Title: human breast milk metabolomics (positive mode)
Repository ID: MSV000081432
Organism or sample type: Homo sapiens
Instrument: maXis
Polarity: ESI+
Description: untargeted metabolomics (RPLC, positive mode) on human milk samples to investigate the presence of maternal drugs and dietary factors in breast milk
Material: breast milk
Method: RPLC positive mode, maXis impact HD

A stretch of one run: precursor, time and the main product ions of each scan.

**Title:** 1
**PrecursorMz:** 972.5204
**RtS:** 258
199.123[13]  204.086[24]  226.118[100]  227.120[15]  245.096[22]  268.168[18]  339.200[30]  344.161[20]
454.264[20]  507.222[31]  608.369[13]  672.363[17]  732.342[23]  817.424[14]

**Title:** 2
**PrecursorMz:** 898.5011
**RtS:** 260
101.072[23]  198.126[36]  211.140[26]  226.117[100]  227.120[30]  242.181[35]  298.213[27]  327.235[23]
339.204[23]  454.225[25]  454.259[28]  732.321[25]  836.517[32]  837.530[24]

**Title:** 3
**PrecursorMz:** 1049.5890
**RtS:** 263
110.072[30]  138.055[54]  168.065[42]  169.134[37]  186.077[47]  204.087[100]  274.094[60]  325.187[25]
334.195[25]  341.185[28]  366.138[60]  367.140[28]  396.228[25]  559.781[24]

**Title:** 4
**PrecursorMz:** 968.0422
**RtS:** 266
138.051[19]  169.132[27]  211.144[17]  226.120[100]  328.167[16]  339.206[20]  408.224[19]  426.242[17]
442.247[17]  454.264[29]  507.221[26]  656.386[23]  732.326[19]  846.416[16]

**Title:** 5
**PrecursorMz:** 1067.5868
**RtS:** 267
126.057[24]  138.055[81]  144.065[18]  168.065[100]  183.149[35]  185.165[20]  186.077[29]  204.087[95]
213.159[27]  310.211[19]  366.139[94]  367.142[18]  423.295[17]  453.244[15]

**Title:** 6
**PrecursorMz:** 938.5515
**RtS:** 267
126.055[15]  186.077[14]  204.084[16]  217.119[100]  218.123[15]  226.122[17]  258.103[15]  331.160[16]
336.157[14]  366.138[19]  603.345[20]  603.849[21]  660.397[14]  721.465[20]

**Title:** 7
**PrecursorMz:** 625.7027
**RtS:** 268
136.073[8]  152.107[8]  331.953[9]  394.976[8]  413.976[8]  416.966[11]  477.993[12]  478.999[11]
540.005[18]  541.012[12]  558.017[14]  622.031[50]  623.031[100]  624.040[21]

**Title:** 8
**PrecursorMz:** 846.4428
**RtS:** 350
107.085[3]  119.086[100]  120.089[7]  129.054[5]  133.066[4]  135.081[43]  136.084[5]  147.066[9]
281.139[22]  282.141[4]  415.212[65]  416.215[20]  432.238[3]  437.194[24]

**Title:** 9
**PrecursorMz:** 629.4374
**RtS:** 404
181.160[1]  317.208[100]  318.211[23]  319.213[3]  320.279[1]  321.240[5]  333.177[5]  334.183[1]
335.221[6]  337.189[2]  339.191[11]  351.183[6]  352.184[2]  369.194[6]

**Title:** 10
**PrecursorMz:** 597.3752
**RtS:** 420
93.070[8]  145.104[8]  196.994[7]  254.981[8]  281.060[7]  282.883[10]  285.262[7]  301.140[30]
302.138[8]  317.207[15]  319.224[100]  320.225[15]  321.228[9]  500.358[8]

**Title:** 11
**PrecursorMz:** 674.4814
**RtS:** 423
125.093[16]  145.100[20]  151.116[19]  163.111[15]  171.099[17]  217.086[26]  218.081[19]  229.081[100]
230.083[25]  341.207[44]  342.207[30]  359.215[58]  360.219[32]  375.245[21]

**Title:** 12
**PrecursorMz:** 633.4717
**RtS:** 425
165.092[13]  191.066[9]  199.098[9]  223.135[10]  267.128[9]  291.229[15]  319.224[100]  320.226[20]
335.124[17]  337.232[14]  338.239[14]  341.207[37]  353.198[9]  354.208[13]
